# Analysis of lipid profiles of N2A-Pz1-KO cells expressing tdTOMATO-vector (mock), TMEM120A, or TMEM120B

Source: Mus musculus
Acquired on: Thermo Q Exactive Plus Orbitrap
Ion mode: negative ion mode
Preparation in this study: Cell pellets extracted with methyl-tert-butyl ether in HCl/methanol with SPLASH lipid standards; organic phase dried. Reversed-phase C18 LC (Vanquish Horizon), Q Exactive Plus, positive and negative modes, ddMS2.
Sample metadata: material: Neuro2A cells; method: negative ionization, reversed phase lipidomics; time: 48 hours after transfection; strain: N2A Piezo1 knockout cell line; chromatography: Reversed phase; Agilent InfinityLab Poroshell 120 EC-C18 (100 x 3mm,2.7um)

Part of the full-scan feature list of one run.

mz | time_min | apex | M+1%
821.7375 | 15.67 | 7.7e4 | 47
792.7472 | 15.67 | 7.6e4 | 69
776.6178 | 15.68 | 1.1e5 | -
793.6162 | 15.68 | 9.3e4 | -
645.6555 | 15.70 | 1.6e5 | 41
991.7740 | 15.70 | 6.5e4 | -
844.7802 | 15.71 | 4.4e5 | 61
659.6709 | 15.71 | 2.9e5 | 51
257.2397 | 15.71 | 1.4e5 | -
661.6867 | 15.72 | 5.1e5 | 51
647.6713 | 15.72 | 3.2e5 | -
1017.7885 | 15.74 | 1.2e5 | 52
989.8024 | 15.74 | 9.3e4 | -
990.7662 | 15.74 | 7.1e4 | -
729.6773 | 15.74 | 7.1e4 | 75
267.2330 | 15.74 | 7.1e4 | -
794.7630 | 15.75 | 1.0e5 | 55
827.7356 | 15.75 | 7.7e4 | -
927.9499 | 15.77 | 1.1e5 | 60
862.7907 | 15.77 | 8.1e4 | -
1096.8181 | 15.77 | 6.7e4 | 66
829.6945 | 15.78 | 1.0e5 | 64
1014.8140 | 15.79 | 6.1e5 | 63
1043.8040 | 15.79 | 8.9e4 | -
1040.8291 | 15.81 | 5.4e5 | 68
675.7041 | 15.81 | 1.9e5 | -
257.2398 | 15.81 | 1.5e5 | -
770.6542 | 15.81 | 1.5e5 | 36
832.7779 | 15.81 | 9.1e4 | 56
1076.8308 | 15.81 | 8.6e4 | 56
743.6335 | 15.82 | 1.6e5 | 55
796.6695 | 15.82 | 7.2e4 | -
1122.8331 | 15.82 | 6.4e4 | 61
467.2439 | 15.84 | 2.6e5 | -
290.9688 | 15.84 | 1.0e5 | -
769.6509 | 15.84 | 8.0e4 | -
1113.5995 | 15.85 | 1.7e5 | 58
263.0353 | 15.85 | 9.4e4 | -
676.7074 | 15.85 | 9.1e4 | -
819.7104 | 15.86 | 1.5e5 | 54
725.6677 | 15.86 | 9.8e4 | 55
701.6235 | 15.86 | 7.0e4 | 50
257.2398 | 15.88 | 1.3e5 | -
468.2473 | 15.88 | 1.0e5 | -
255.2260 | 15.88 | 7.6e4 | -
1016.7850 | 15.88 | 6.5e4 | -
293.1758 | 15.89 | 8.4e4 | -
751.6850 | 15.89 | 6.4e4 | -
1066.8468 | 15.91 | 1.1e5 | 64
1213.5904 | 15.91 | 8.3e4 | 67
283.2562 | 15.91 | 6.9e4 | -
846.7958 | 15.92 | 6.5e5 | 67
623.9176 | 15.92 | 2.9e5 | -
561.5617 | 15.92 | 2.1e5 | 43
897.7794 | 15.93 | 1.5e5 | 57
820.7787 | 15.93 | 9.2e4 | 61
937.7735 | 15.95 | 3.3e5 | 60
257.2398 | 15.95 | 1.5e5 | -
872.8112 | 15.95 | 1.4e5 | 71
923.7946 | 15.98 | 1.5e5 | 59
701.7193 | 15.98 | 1.4e5 | 60
327.1803 | 15.98 | 7.3e4 | -
689.7198 | 15.99 | 2.0e5 | 54
969.9987 | 15.99 | 7.7e4 | -
621.9225 | 15.99 | 6.7e4 | -
1045.8189 | 16.00 | 9.2e4 | -
687.7039 | 16.00 | 8.1e4 | -
703.7352 | 16.02 | 3.2e5 | 55
1044.8509 | 16.02 | 1.1e5 | -
417.2105 | 16.04 | 7.2e4 | -
1042.8446 | 16.05 | 3.7e5 | 66
1071.8371 | 16.08 | 7.5e4 | 63
1094.8775 | 16.08 | 6.5e4 | -
795.7109 | 16.09 | 2.9e5 | 58
1053.8879 | 16.09 | 1.5e5 | 88
255.2262 | 16.09 | 7.5e4 | -
1068.8625 | 16.11 | 4.2e5 | 71
821.7259 | 16.11 | 3.9e5 | 58
717.7506 | 16.11 | 1.3e5 | 54
847.7433 | 16.12 | 2.0e5 | 42
297.2798 | 16.15 | 8.6e4 | -
874.8267 | 16.21 | 1.7e5 | 67
255.2260 | 16.21 | 7.5e4 | -
901.7663 | 16.21 | 6.9e4 | 89
968.7815 | 16.22 | 1.1e5 | 65
283.2564 | 16.22 | 7.7e4 | -
941.7631 | 16.24 | 1.0e5 | 75
928.7848 | 16.24 | 7.7e4 | -
623.9537 | 16.24 | 7.5e4 | -
286.0391 | 16.24 | 6.5e4 | -
283.2724 | 16.24 | 6.4e4 | -
925.8102 | 16.25 | 3.0e5 | 56
926.8569 | 16.25 | 1.8e5 | 64
900.8419 | 16.25 | 1.7e5 | 63
1027.8211 | 16.26 | 6.9e4 | 83
951.8279 | 16.27 | 2.7e5 | 65
743.7657 | 16.30 | 1.0e5 | 65
745.7816 | 16.31 | 2.4e5 | 55
731.7662 | 16.31 | 1.4e5 | 58
289.0306 | 16.31 | 7.2e4 | -
977.8431 | 16.32 | 7.3e4 | -
729.7503 | 16.32 | 7.3e4 | 51
283.2561 | 16.32 | 7.0e4 | -
291.9888 | 16.36 | 7.2e4 | -
825.7128 | 16.36 | 6.8e4 | 73
849.7590 | 16.38 | 5.7e5 | 55
1096.8928 | 16.39 | 9.6e4 | -
243.1795 | 16.39 | 8.5e4 | -
283.2563 | 16.39 | 7.9e4 | -
1071.8811 | 16.40 | 8.5e4 | -
823.7416 | 16.40 | 8.5e4 | -
852.7337 | 16.40 | 7.3e4 | 50
875.7743 | 16.43 | 2.2e5 | 71
1097.8962 | 16.45 | 7.2e4 | 47
759.7991 | 16.48 | 8.8e4 | -
902.8576 | 16.49 | 1.7e5 | -
969.7937 | 16.50 | 9.7e4 | 66
270.2520 | 16.52 | 1.0e5 | -
928.8726 | 16.53 | 5.9e5 | 64
953.8436 | 16.53 | 2.9e5 | 61
903.8607 | 16.53 | 1.1e5 | 40
996.8124 | 16.53 | 1.1e5 | 62
1055.8519 | 16.54 | 6.5e4 | -
954.8901 | 16.55 | 2.3e5 | 64
956.8183 | 16.55 | 6.6e4 | 61
979.8586 | 16.56 | 1.9e5 | 65
429.0535 | 16.58 | 9.6e4 | -
785.8141 | 16.58 | 6.8e4 | 61
299.2016 | 16.61 | 6.7e4 | -
788.8333 | 16.63 | 9.7e4 | 31
787.8303 | 16.68 | 1.4e5 | -
773.8147 | 16.68 | 8.6e4 | 61
283.2560 | 16.70 | 7.7e4 | -
255.2260 | 16.71 | 8.3e4 | -
877.7898 | 16.72 | 4.2e5 | 68
283.2724 | 16.75 | 6.6e4 | -
426.8767 | 16.76 | 1.5e5 | -
903.8050 | 16.78 | 2.0e5 | 76
427.0538 | 16.79 | 7.3e4 | -
930.8882 | 16.80 | 3.1e5 | 69
255.2400 | 16.80 | 7.5e4 | -
1053.8878 | 16.80 | 6.6e4 | 62
619.9232 | 16.81 | 6.9e4 | -
956.9059 | 16.83 | 3.1e5 | 64
1021.8682 | 16.86 | 2.3e5 | 67
981.8741 | 16.86 | 1.2e5 | 61
286.0390 | 16.86 | 6.4e4 | -
958.9125 | 16.88 | 7.2e4 | -
429.0538 | 16.90 | 8.9e4 | 27
283.2563 | 16.90 | 7.5e4 | -
1007.8894 | 16.90 | 6.6e4 | 68
277.1809 | 16.92 | 2.9e5 | -
286.0389 | 16.92 | 6.5e4 | -
594.9635 | 16.95 | 1.0e5 | -
403.2642 | 16.95 | 6.5e4 | -
829.8765 | 16.96 | 8.7e4 | 81
286.0388 | 16.96 | 6.5e4 | -
815.8610 | 17.00 | 6.4e4 | 60
350.1254 | 17.03 | 9.7e4 | -
257.2399 | 17.05 | 1.7e5 | -
905.8207 | 17.06 | 1.1e5 | -
830.8465 | 17.07 | 1.1e5 | 75
429.0534 | 17.07 | 8.0e4 | -
201.0256 | 17.09 | 4.5e5 | -
890.8692 | 17.09 | 8.9e4 | 70
286.0391 | 17.09 | 7.5e4 | -
204.0359 | 17.10 | 3.8e5 | -
479.3229 | 17.13 | 2.4e5 | -
430.8708 | 17.13 | 2.3e5 | -
958.9217 | 17.15 | 1.5e5 | 72
286.0390 | 17.15 | 7.2e4 | -
239.1290 | 17.16 | 1.1e5 | -
201.0256 | 17.20 | 4.6e5 | -
429.0538 | 17.21 | 8.5e4 | -
480.3267 | 17.24 | 6.4e4 | -
201.0256 | 17.27 | 4.9e5 | -
343.0513 | 17.27 | 6.5e4 | -
429.0538 | 17.28 | 1.0e5 | -
286.0391 | 17.28 | 8.5e4 | -
278.1844 | 17.28 | 7.3e4 | -
315.0929 | 17.30 | 9.6e4 | -
344.0917 | 17.32 | 1.0e5 | -
488.8947 | 17.34 | 1.9e5 | -
429.0536 | 17.34 | 8.3e4 | -
1053.8877 | 17.37 | 1.2e5 | 75
429.0533 | 17.38 | 8.8e4 | -
871.9250 | 17.40 | 6.8e4 | 72
283.2561 | 17.41 | 7.5e4 | -
239.1289 | 17.42 | 1.0e5 | -
261.0669 | 17.42 | 6.7e4 | -
204.0359 | 17.44 | 4.3e5 | -
980.9165 | 17.44 | 7.7e4 | 53
345.0845 | 17.44 | 7.3e4 | -
341.2227 | 17.44 | 6.5e4 | -
858.8795 | 17.45 | 5.1e5 | 63
315.0565 | 17.45 | 2.0e5 | -
292.0250 | 17.45 | 1.6e5 | -
343.1240 | 17.45 | 1.6e5 | -
427.2830 | 17.45 | 1.6e5 | -
271.2280 | 17.45 | 6.8e4 | -
